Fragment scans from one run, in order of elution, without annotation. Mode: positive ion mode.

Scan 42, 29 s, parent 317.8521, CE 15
120.0018/60.0%;
136.0618/43.3%;
184.9591/43.3%;
188.8633/70.0%;
198.9390/43.3%;
200.8889/46.4%;
212.8263/41.7%;
212.9219/51.7%;
215.8371/48.3%;
233.8321/41.7%;
239.8783/51.7%;
254.8705/46.7%;
258.8947/100.0%;
259.8395/48.3%

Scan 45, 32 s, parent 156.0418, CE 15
100.9553/23.9%;
111.0144/100.0%;
113.9630/23.9%;
147.9891/73.1%

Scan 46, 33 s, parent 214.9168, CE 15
106.9551/50.2%;
118.9195/78.9%;
128.8730/75.3%;
130.9259/50.2%;
130.9347/92.3%;
133.0766/100.0%;
135.9078/78.9%;
150.9151/68.1%;
154.9318/56.8%;
169.9874/82.5%;
170.9192/82.5%;
176.9315/82.5%;
177.9136/53.8%

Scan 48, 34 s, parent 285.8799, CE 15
112.0873/16.8%;
112.1135/16.2%;
127.1080/8.3%;
155.1193/8.8%;
170.9738/9.6%;
172.8596/19.2%;
192.8700/19.6%;
209.8741/100.0%;
210.8782/25.5%;
214.8877/8.8%;
220.9320/9.1%;
230.2327/8.3%;
250.8970/16.2%;
251.9051/11.4%

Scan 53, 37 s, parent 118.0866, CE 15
112.9080/20.9%;
118.0844/100.0%

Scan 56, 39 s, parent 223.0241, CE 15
100.0871/37.0%;
106.0351/37.0%;
107.0883/75.6%;
117.8479/63.9%;
122.8921/55.5%;
124.8611/56.3%;
148.1796/49.6%;
151.9497/53.8%;
163.1140/37.8%;
164.9052/100.0%;
169.0553/44.5%;
191.9211/43.7%;
193.2266/45.4%;
197.0906/82.4%

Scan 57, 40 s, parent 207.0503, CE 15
146.9813/100.0%;
148.9316/37.5%

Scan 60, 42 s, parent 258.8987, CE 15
100.9877/2.2%;
104.1072/44.8%;
105.1110/3.9%;
110.0604/2.1%;
122.0380/2.4%;
124.9998/100.0%;
125.0683/1.6%;
126.0034/5.6%;
166.0633/6.9%;
167.0704/2.1%;
168.0649/3.3%;
181.0215/4.2%;
184.0747/30.6%;
201.9342/3.5%

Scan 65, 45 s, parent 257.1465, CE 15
100.0757/7.1%;
104.1075/6.0%;
110.0636/1.0%;
117.1016/3.0%;
117.1053/1.1%;
125.0007/4.8%;
138.0547/2.5%;
140.0683/18.9%;
155.1180/3.5%;
166.0606/1.2%;
184.0681/1.1%;
215.1388/100.0%

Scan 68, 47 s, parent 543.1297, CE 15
543.1289/100.0%

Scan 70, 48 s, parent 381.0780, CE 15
124.9390/20.2%;
156.0385/33.4%;
156.0446/100.0%;
165.9656/20.2%;
178.9927/24.6%;
212.0871/33.4%;
218.8609/39.9%;
222.0243/34.4%;
241.9084/24.1%;
267.1138/70.3%;
268.0494/23.5%;
308.0059/37.7%;
329.9217/22.4%;
333.7857/33.9%

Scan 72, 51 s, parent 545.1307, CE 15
112.0877/38.0%;
120.0832/37.5%;
124.0528/25.5%;
136.0599/76.0%;
137.0191/28.9%;
156.0739/31.1%;
160.0948/25.5%;
207.0785/25.5%;
208.0195/28.5%;
212.8504/31.9%;
236.9344/28.5%;
251.1167/33.7%;
344.9996/40.6%;
545.1335/100.0%

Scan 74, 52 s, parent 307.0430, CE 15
123.0138/13.9%;
138.0441/12.4%;
161.0742/13.1%;
172.1043/11.7%;
172.9101/11.3%;
174.0381/28.7%;
175.0008/100.0%;
178.0971/35.7%;
179.9600/11.7%;
210.1173/11.2%;
217.7817/11.3%;
237.0598/11.0%;
254.9252/10.9%;
307.0403/54.9%

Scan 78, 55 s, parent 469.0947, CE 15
112.8962/42.4%;
169.9832/29.4%;
180.9043/39.6%;
196.8792/68.3%;
201.9372/65.9%;
202.8844/100.0%;
212.8486/40.4%;
218.8559/42.5%;
218.8622/34.2%;
220.8554/36.8%;
222.9858/29.9%;
245.9524/35.9%;
270.9111/34.6%;
304.8353/32.6%

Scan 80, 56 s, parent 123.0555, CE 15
103.8840/1.6%;
105.0604/2.8%;
105.0761/3.3%;
105.9166/2.0%;
106.0300/8.9%;
106.0822/2.5%;
106.1227/2.7%;
108.0111/3.0%;
112.8755/2.1%;
113.0759/2.5%;
115.1128/2.2%;
115.9060/1.7%;
119.0545/3.0%;
123.0551/100.0%

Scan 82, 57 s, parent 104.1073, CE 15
104.1081/100.0%

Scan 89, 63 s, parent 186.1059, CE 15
100.0197/3.9%;
100.0236/6.6%;
100.9908/2.0%;
102.0170/3.8%;
125.0023/2.0%;
126.0058/1.8%;
127.0042/4.0%;
127.0080/1.7%;
127.0331/100.0%;
128.0278/1.8%;
128.0320/5.5%;
129.0293/3.6%;
167.0699/2.2%;
186.1047/7.1%

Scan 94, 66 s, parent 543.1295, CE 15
136.0619/4.8%;
137.0695/0.9%;
153.0668/0.9%;
185.0752/0.9%;
217.9816/1.4%;
238.9768/1.1%;
246.0499/0.9%;
263.8982/0.9%;
269.1308/1.3%;
341.1889/1.1%;
387.8868/0.9%;
428.0345/1.1%;
510.2693/1.0%;
543.1310/100.0%

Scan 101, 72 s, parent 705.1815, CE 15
129.1035/1.2%;
142.9482/1.4%;
284.7472/1.4%;
336.8542/1.2%;
354.8803/1.5%;
392.0403/1.6%;
446.8064/1.3%;
464.0080/1.3%;
578.9987/1.3%;
586.0301/1.4%;
607.6357/1.1%;
648.3136/1.7%;
654.0132/1.3%;
705.1833/100.0%

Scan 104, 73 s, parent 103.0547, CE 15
100.3836/10.3%;
100.8148/16.9%;
103.0539/100.0%

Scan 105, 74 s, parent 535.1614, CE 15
127.0328/86.0%;
159.0055/26.3%;
184.0911/21.2%;
185.0983/59.7%;
186.1055/80.5%;
218.0766/63.7%;
231.0430/23.0%;
256.0756/43.7%;
362.1272/28.7%;
491.1696/100.0%;
491.1792/42.9%;
492.1716/30.3%;
492.1831/22.8%;
493.1678/40.0%

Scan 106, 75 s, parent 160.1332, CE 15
102.0934/91.1%;
103.0423/95.3%;
105.0694/50.7%;
114.9487/35.8%;
115.0579/37.3%;
117.0535/31.3%;
119.0274/47.8%;
119.0376/47.8%;
128.0607/26.9%;
130.0635/41.8%;
136.0625/100.0%;
137.0673/35.8%;
160.1371/80.6%

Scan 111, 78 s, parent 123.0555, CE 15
114.9073/6.5%;
123.0564/100.0%

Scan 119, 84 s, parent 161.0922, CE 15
103.0547/82.7%;
116.0679/38.3%;
119.0506/100.0%;
123.0440/59.3%;
126.1010/27.1%;
133.0767/30.9%;
135.0632/33.3%;
135.0887/27.1%;
136.0647/53.1%;
145.0653/39.5%;
145.0785/37.0%;
147.0447/50.6%

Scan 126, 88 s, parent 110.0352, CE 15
104.6180/100.0%

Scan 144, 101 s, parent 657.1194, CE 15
189.0243/29.2%;
220.9963/11.2%;
225.0229/14.0%;
254.9840/13.9%;
273.0454/9.2%;
300.0562/18.4%;
301.0396/19.5%;
318.0665/23.9%;
350.0374/13.7%;
352.0553/7.9%;
384.0258/26.7%;
399.0363/16.1%;
528.0768/33.2%;
657.1185/100.0%

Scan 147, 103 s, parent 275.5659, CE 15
104.0785/7.1%;
108.0444/5.6%;
114.0381/5.3%;
116.0166/6.3%;
129.0686/6.6%;
140.0162/9.3%;
141.0708/6.0%;
142.0338/6.6%;
143.0461/5.5%;
162.0218/6.5%;
173.0526/26.1%;
201.0471/100.0%;
219.0577/6.0%;
243.0446/5.3%

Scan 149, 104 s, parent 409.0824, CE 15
107.0609/6.0%;
109.0757/4.3%;
111.0019/3.5%;
139.0328/12.2%;
153.0655/6.5%;
181.0604/2.6%;
185.0377/55.9%;
186.0412/5.7%;
187.0350/3.3%;
187.0533/2.4%;
199.0697/6.9%;
231.0426/100.0%;
232.0461/8.6%;
233.0401/6.0%

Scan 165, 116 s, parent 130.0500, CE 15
110.3268/56.1%;
113.9651/100.0%

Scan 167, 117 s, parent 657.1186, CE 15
189.0243/27.6%;
254.9839/12.2%;
300.0567/12.5%;
301.0398/20.7%;
318.0662/20.2%;
332.0275/10.1%;
350.0348/12.5%;
352.0548/11.3%;
384.0227/20.4%;
384.0313/9.4%;
399.0348/11.5%;
528.0711/17.1%;
528.0831/23.4%;
657.1199/100.0%

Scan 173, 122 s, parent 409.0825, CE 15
107.0602/2.6%;
109.0771/4.3%;
113.0180/4.9%;
139.0326/9.0%;
153.0664/6.3%;
155.0815/3.3%;
159.0224/3.1%;
185.0373/53.5%;
186.0405/4.3%;
187.0337/2.2%;
199.0709/7.2%;
231.0428/100.0%;
232.0457/8.9%;
233.0373/2.6%

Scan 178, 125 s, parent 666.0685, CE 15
185.0403/22.9%;
231.0428/100.0%;
260.9821/18.6%;
288.0632/99.1%;
290.9536/40.0%;
292.9551/20.8%;
317.0120/16.4%;
318.9490/21.2%;
328.0223/16.1%;
341.9818/19.3%;
359.9943/44.8%;
360.9996/20.4%;
362.0076/44.9%;
538.0320/25.1%

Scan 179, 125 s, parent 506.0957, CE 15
167.0448/31.9%;
177.0625/20.9%;
201.0291/19.4%;
233.0027/36.9%;
278.0748/18.3%;
279.0533/16.5%;
296.0843/15.2%;
320.0318/25.8%;
377.0493/84.9%;
377.0578/100.0%;
379.0449/15.0%;
499.7536/12.6%;
506.0890/29.9%;
506.1007/78.1%

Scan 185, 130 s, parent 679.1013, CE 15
231.0424/6.5%;
322.0378/8.7%;
340.0467/42.0%;
372.0161/8.8%;
372.0238/8.9%;
373.0202/5.9%;
374.0336/27.1%;
374.0408/11.7%;
406.0057/33.9%;
407.9994/5.9%;
550.0479/6.9%;
635.1418/4.9%;
659.1001/9.8%;
679.0994/100.0%

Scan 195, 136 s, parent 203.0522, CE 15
105.0565/36.4%;
112.1141/100.0%;
117.0487/14.9%;
128.9764/23.5%;
129.1423/23.5%;
132.9021/17.4%;
133.1043/17.4%;
134.9183/22.0%;
140.0304/21.2%;
147.9127/18.2%;
149.9049/18.1%;
157.0746/18.2%;
160.8218/14.9%;
161.0269/19.5%

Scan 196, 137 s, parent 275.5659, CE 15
110.0581/4.3%;
120.0822/4.9%;
128.0640/4.8%;
129.8796/4.9%;
153.0493/6.6%;
153.0670/5.7%;
154.0777/11.2%;
170.0225/5.0%;
170.8629/4.3%;
171.0367/16.1%;
173.0523/6.6%;
183.0374/6.2%;
201.0464/100.0%;
218.8654/4.8%

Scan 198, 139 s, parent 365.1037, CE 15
117.0347/8.6%;
129.1006/10.7%;
131.9931/7.6%;
135.0316/6.8%;
152.0566/10.0%;
178.9362/8.8%;
192.9828/17.3%;
240.8786/7.7%;
246.9221/7.3%;
259.0175/13.9%;
305.0822/22.5%;
307.0590/6.9%;
334.2023/9.3%;
365.1033/100.0%

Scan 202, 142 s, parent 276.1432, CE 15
111.8724/3.7%;
115.0385/5.0%;
129.0707/4.3%;
129.1056/4.7%;
133.0186/7.9%;
144.1023/3.6%;
146.8635/6.5%;
153.9023/5.0%;
171.0349/6.1%;
171.0395/3.6%;
189.9818/5.7%;
201.0460/100.0%;
259.8277/4.3%;
276.1406/9.2%

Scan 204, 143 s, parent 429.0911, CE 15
161.9963/2.7%;
177.9875/2.1%;
180.0042/14.5%;
180.0110/9.7%;
180.0253/18.8%;
181.0116/2.1%;
193.0214/2.9%;
236.0326/3.1%;
276.0301/2.4%;
294.0368/11.1%;
294.0458/4.4%;
295.0439/1.9%;
296.0345/2.4%;
429.0907/100.0%

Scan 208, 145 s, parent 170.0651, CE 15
112.0018/1.5%;
118.0725/1.6%;
119.0352/26.2%;
120.0370/2.3%;
131.0348/1.3%;
136.0620/100.0%;
136.9057/1.9%;
136.9911/2.2%;
137.0592/4.5%;
137.0660/2.9%;
147.8559/1.7%;
148.0668/1.9%;
150.0749/3.1%;
154.9854/2.3%

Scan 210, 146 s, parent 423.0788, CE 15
159.0264/57.6%;
171.9715/35.4%;
173.9910/37.0%;
174.0092/100.0%;
174.9996/36.5%;
181.0112/28.0%;
207.0829/44.4%;
243.9650/25.3%;
244.1663/23.8%;
268.0001/40.1%;
276.8294/24.8%;
313.9724/45.9%;
389.9184/26.4%;
423.0845/42.4%

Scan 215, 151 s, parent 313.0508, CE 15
109.0661/4.2%;
118.9209/5.9%;
152.9008/2.8%;
168.1678/2.8%;
179.9413/6.5%;
181.0096/100.0%;
182.0093/4.9%;
182.0151/3.1%;
184.9752/2.7%;
198.8291/3.1%;
209.8775/4.7%;
211.8814/2.8%;
220.0783/3.3%;
313.0540/2.7%

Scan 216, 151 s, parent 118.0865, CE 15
103.0517/45.2%;
104.0529/100.0%;
118.0862/87.1%

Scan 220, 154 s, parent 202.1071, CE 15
106.0675/21.1%;
107.0072/40.3%;
111.9485/21.1%;
112.1148/100.0%;
116.0123/20.5%;
124.9378/12.3%;
128.0646/14.7%;
130.0658/14.9%;
142.9519/12.4%;
147.9073/22.3%;
156.1718/20.5%;
159.0145/19.0%;
159.0196/18.9%;
177.0265/29.8%

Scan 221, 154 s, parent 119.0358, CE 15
103.0554/74.6%;
104.0559/29.9%;
119.0350/100.0%

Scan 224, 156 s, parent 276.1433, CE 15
128.0614/5.4%;
128.0665/12.5%;
136.9697/5.7%;
137.0456/6.9%;
149.0592/5.8%;
173.0478/7.6%;
191.9693/23.3%;
192.8717/6.2%;
199.0598/8.8%;
200.8888/6.1%;
201.0463/100.0%;
202.0484/9.3%;
222.9816/6.2%;
260.9804/5.9%

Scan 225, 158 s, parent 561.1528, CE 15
137.0416/1.1%;
137.0468/5.7%;
159.0277/100.0%;
160.0305/34.4%;
161.0334/2.7%;
291.0687/32.3%;
292.0721/29.9%;
293.0737/11.4%;
326.0038/1.0%;
326.0405/1.5%;
327.0004/5.8%;
327.0070/2.5%;
328.0023/1.2%

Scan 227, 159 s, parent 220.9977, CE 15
119.0367/8.2%;
120.9732/5.4%;
137.0442/23.5%;
158.9728/6.2%;
163.0290/6.6%;
174.9924/100.0%;
177.9252/7.4%;
184.2156/5.6%;
192.9821/6.8%;
193.0021/36.6%;
194.0037/5.4%;
196.9954/6.0%;
208.1235/7.0%;
210.0962/5.8%

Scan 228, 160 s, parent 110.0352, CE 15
110.0339/100.0%

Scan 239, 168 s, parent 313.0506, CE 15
124.0413/2.2%;
128.0621/2.8%;
136.9296/3.8%;
163.9542/2.1%;
181.0096/100.0%;
182.0066/8.5%;
182.0128/9.3%;
190.9659/3.4%;
191.2355/2.2%;
207.8544/2.4%;
208.9722/2.3%;
213.1747/2.1%;
299.0004/2.3%;
313.0486/13.0%

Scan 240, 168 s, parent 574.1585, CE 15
159.0285/18.7%;
174.0386/100.0%;
175.0396/3.6%;
175.0456/3.5%;
181.0119/2.1%;
291.0710/6.9%;
306.0800/90.7%;
307.0417/23.8%;
307.0507/4.0%;
307.0748/2.7%;
307.0847/12.0%;
308.0512/3.1%;
308.0792/2.3%;
311.0330/2.9%

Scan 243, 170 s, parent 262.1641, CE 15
109.9558/6.8%;
119.0344/6.3%;
126.9477/10.3%;
137.0455/55.5%;
144.1020/16.7%;
163.9552/12.1%;
177.1134/6.6%;
190.9642/30.2%;
191.9686/14.6%;
192.9817/100.0%;
193.9794/11.4%;
208.9784/16.2%;
215.1522/7.9%;
262.1642/21.3%

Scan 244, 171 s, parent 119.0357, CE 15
103.0551/100.0%;
104.1017/4.8%;
119.0339/9.3%

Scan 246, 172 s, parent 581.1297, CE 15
137.0460/2.1%;
138.0105/1.9%;
159.0287/3.1%;
174.9926/1.9%;
181.0098/96.2%;
182.0127/6.2%;
262.9917/1.8%;
265.0318/3.0%;
276.1239/2.4%;
313.0511/100.0%;
314.0523/15.1%;
314.0608/3.5%;
314.1799/2.9%;
315.0586/3.2%

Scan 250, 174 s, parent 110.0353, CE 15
110.0342/100.0%

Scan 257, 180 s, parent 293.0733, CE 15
119.0492/25.1%;
122.0718/18.0%;
147.0443/47.4%;
150.0552/7.5%;
156.0085/8.6%;
160.0316/13.5%;
161.0274/17.6%;
161.0323/100.0%;
161.0728/10.2%;
162.0343/8.9%;
175.0019/8.1%;
204.0981/8.0%;
204.1038/12.6%;
293.0708/19.0%

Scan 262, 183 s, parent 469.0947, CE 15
161.0356/2.5%;
162.0188/3.7%;
162.0239/2.1%;
175.0004/8.2%;
175.0078/2.1%;
177.0341/2.7%;
210.0519/4.6%;
293.0933/2.1%;
317.1867/2.2%;
360.7786/2.2%;
418.9802/1.9%;
432.8219/2.6%;
454.2803/2.1%;
469.0946/100.0%

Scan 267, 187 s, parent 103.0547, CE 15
103.0543/100.0%

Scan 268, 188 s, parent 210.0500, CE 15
102.0481/13.5%;
104.9550/16.7%;
120.0816/14.4%;
122.9445/19.4%;
125.8703/12.2%;
132.0398/13.5%;
132.9053/10.8%;
134.8903/20.2%;
138.1307/14.0%;
163.9580/13.1%;
170.9751/13.1%;
174.0516/11.3%;
190.9352/11.7%;
210.0493/100.0%

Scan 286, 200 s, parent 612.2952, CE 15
130.0486/18.2%;
131.0445/18.2%;
155.0822/19.9%;
177.0333/17.4%;
185.0385/14.1%;
185.0904/13.0%;
231.0424/65.2%;
235.0224/20.0%;
260.1211/27.9%;
265.0324/17.3%;
288.0653/13.9%;
335.1701/22.9%;
355.0716/30.8%;
612.2986/100.0%

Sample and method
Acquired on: Waters SYNAPT G2-S
